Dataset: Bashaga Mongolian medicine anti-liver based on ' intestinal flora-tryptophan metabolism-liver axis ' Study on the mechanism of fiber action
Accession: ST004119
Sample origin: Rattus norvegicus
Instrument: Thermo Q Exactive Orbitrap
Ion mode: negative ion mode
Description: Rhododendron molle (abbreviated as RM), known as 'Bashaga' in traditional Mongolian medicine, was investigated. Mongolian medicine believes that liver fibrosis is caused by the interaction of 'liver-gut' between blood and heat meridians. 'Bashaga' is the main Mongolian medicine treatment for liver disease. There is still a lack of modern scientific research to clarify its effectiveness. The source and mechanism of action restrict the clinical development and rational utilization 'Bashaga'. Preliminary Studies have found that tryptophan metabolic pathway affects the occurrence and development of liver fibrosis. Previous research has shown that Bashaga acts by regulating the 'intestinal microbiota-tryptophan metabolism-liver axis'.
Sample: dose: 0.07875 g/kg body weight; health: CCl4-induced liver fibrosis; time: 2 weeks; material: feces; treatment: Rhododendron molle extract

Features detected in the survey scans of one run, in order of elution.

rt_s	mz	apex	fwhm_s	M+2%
258	436.255	1.1e5	21	-
258	425.255	1.0e5	49	-
258	345.171	9.3e4	9	-
258	287.186	8.9e4	19	-
258	443.211	7.0e4	13	-
258	431.206	6.4e4	13	-
260	435.275	3.2e5	15	-
260	467.232	2.4e5	11	-
260	478.289	1.0e5	32	-
260	552.362	1.0e5	15	-
260	583.257	5.6e4	19	-
262	473.327	4.2e5	9	-
262	520.327	3.6e5	15	-
262	464.219	2.9e5	11	-
262	519.296	2.1e5	45	-
262	429.195	1.6e5	17	-
264	555.299	5.4e5	15	-
264	425.302	4.7e5	9	-
264	537.176	2.7e5	11	-
264	501.285	2.7e5	19	-
264	393.228	2.6e5	62	-
264	293.139	1.7e5	37	-
264	311.186	1.5e5	34	-
264	569.369	1.5e5	60	-
264	473.072	1.1e5	9	-
264	415.272	1.0e5	13	-
264	586.360	8.9e4	24	-
266	429.333	5.2e5	9	-
266	492.257	4.5e5	9	-
266	517.098	4.4e5	9	-
266	831.561	3.1e5	9	-
266	507.205	2.9e5	9	-
266	316.117	2.7e5	26	-
266	395.244	2.1e5	60	-
266	399.238	1.8e5	19	-
266	751.231	1.7e5	19	-
266	521.233	1.7e5	9	-
266	374.105	1.1e5	19	-
266	371.153	9.9e4	15	-
268	583.294	4.3e5	17	-
268	609.329	3.0e5	11	-
268	277.108	2.4e5	13	-
268	355.249	2.0e5	13	-
268	498.352	1.8e5	56	-
268	333.138	1.6e5	9	-
268	531.298	1.6e5	69	-
268	471.276	1.2e5	13	-
268	455.266	1.2e5	15	-
268	522.352	1.1e5	13	-
268	349.168	1.0e5	41	-
268	224.826	8.9e4	15	-
268	342.200	7.4e4	13	-
268	457.281	6.9e4	21	-
268	515.267	6.9e4	19	-
268	490.289	6.7e4	26	-
271	473.257	4.9e5	21	-
271	493.317	4.4e5	75	-
271	347.186	3.3e5	11	-
271	201.847	2.8e5	82	-
271	539.268	2.2e5	45	-
271	209.948	2.1e5	19	-
271	195.905	2.0e5	24	-
271	171.833	1.5e5	97	-
271	206.972	1.2e5	99	-
271	181.122	1.1e5	11	-
271	222.829	1.1e5	15	-
271	102.947	9.0e4	21	-
271	545.315	8.7e4	28	-
271	200.849	7.3e4	15	-
271	162.055	7.0e4	15	-
273	357.062	5.3e5	9	-
273	473.291	4.8e5	34	-
273	299.128	3.6e5	15	-
273	269.045	3.3e5	9	-
273	259.181	1.4e5	13	-
273	198.852	1.3e5	17	-
273	433.222	1.1e5	32	-
273	447.275	1.1e5	32	-
273	578.228	1.0e5	17	-
273	543.299	1.0e5	15	-
273	537.379	8.3e4	17	-
273	214.144	7.6e4	11	-
273	524.367	4.7e4	11	-
275	415.178	5.4e5	13	-
275	448.307	5.0e5	15	-
275	519.333	4.7e5	15	-
275	134.864	4.5e5	58	-
275	331.122	3.3e5	13	-
275	401.928	3.1e5	6	-
275	377.200	2.7e5	24	-
275	403.925	2.3e5	6	-
275	419.280	1.9e5	28	-
275	465.286	1.8e5	43	-
275	445.114	1.7e5	9	-
275	570.118	1.6e5	13	-
275	585.309	1.4e5	54	-
275	530.332	1.3e5	19	-
275	183.138	1.2e5	11	-
275	492.305	1.2e5	37	-
275	463.270	1.0e5	28	-
275	510.352	7.8e4	41	-
277	813.551	4.7e5	9	-
277	177.055	4.6e5	9	-
277	265.144	4.2e5	9	-
277	373.169	3.9e5	17	-
277	528.317	3.3e5	11	-
277	487.237	3.3e5	19	-
277	550.300	3.2e5	9	-
277	435.287	3.0e5	11	-
277	895.592	2.9e5	11	-
277	491.242	2.9e5	9	-
277	419.211	2.8e5	15	-
277	873.608	2.7e5	9	-
277	513.289	2.6e5	9	-
277	465.238	2.5e5	15	-
277	521.260	2.4e5	11	-
277	555.210	2.2e5	13	-
277	451.306	1.9e5	15	-
277	875.622	1.9e5	15	-
277	425.291	1.8e5	15	-
277	587.325	1.7e5	39	-
277	293.106	1.7e5	11	-
277	554.229	1.7e5	9	-
277	549.343	1.6e5	13	-
277	357.228	1.5e5	19	-
277	345.137	1.5e5	24	-
277	505.354	1.5e5	13	-
277	427.318	1.4e5	9	-
277	506.320	1.4e5	69	-
277	557.312	1.4e5	37	-
277	605.226	1.4e5	13	-
277	441.195	1.2e5	30	-
277	508.336	1.1e5	37	-
277	473.276	7.2e4	30	-
279	371.244	4.7e5	17	-
279	515.301	3.3e5	39	-
279	345.171	2.4e5	9	-
279	279.614	1.6e5	24	-
279	615.282	1.3e5	13	-
279	441.241	1.2e5	22	-
279	499.237	8.8e4	15	-
281	165.055	5.7e5	13	-
281	565.247	4.2e5	6	-
281	941.510	2.0e5	6	-
281	504.305	1.8e5	17	-
281	525.289	1.5e5	13	-
281	417.264	1.4e5	32	-
281	537.253	1.1e5	45	-
281	239.128	1.0e5	13	-
281	435.239	7.8e4	28	-
281	409.259	3.8e4	13	-
283	379.249	2.0e5	13	-
283	335.223	1.6e5	24	-
283	437.303	1.4e5	9	-
283	541.315	8.2e4	13	-
286	500.298	5.4e5	9	-
286	459.275	2.6e5	13	-
286	542.316	2.2e5	17	-
286	426.239	1.8e5	9	-
286	457.296	1.8e5	15	-
286	467.211	1.3e5	22	-
286	381.174	1.3e5	11	-
286	516.305	1.3e5	28	-
286	304.914	9.0e4	52	-
286	549.306	8.2e4	15	-
286	571.349	6.6e4	33	-
286	429.194	5.6e4	26	-
288	369.091	3.8e5	6	-
288	526.247	3.6e5	9	-
288	675.306	3.2e5	13	-
288	211.133	2.5e5	9	-
288	449.327	2.3e5	11	-
288	511.273	2.3e5	13	-
288	571.326	2.2e5	9	-
288	476.338	2.2e5	13	-
288	482.287	1.8e5	9	-
288	321.171	1.7e5	11	-
288	359.280	1.6e5	15	-
288	534.314	1.5e5	41	-
288	257.819	1.2e5	43	-
288	289.788	1.0e5	41	-
288	375.217	8.5e4	9	-
288	407.209	8.2e4	22	-
288	669.260	7.3e4	13	-
288	301.165	6.4e4	22	-
288	203.844	5.9e4	15	-
290	393.265	2.8e5	15	-
290	453.263	2.5e5	33	-
290	262.769	2.1e5	50	-
290	543.313	1.9e5	9	-
290	264.766	1.3e5	50	-
290	394.244	1.0e5	13	-
290	213.882	8.5e4	26	-
290	421.223	7.2e4	17	-
290	423.239	5.4e4	22	-
290	175.827	4.9e4	19	-
292	299.186	4.1e5	9	-
292	221.081	3.6e5	15	-
292	520.364	2.6e5	13	-
292	535.273	2.3e5	19	-
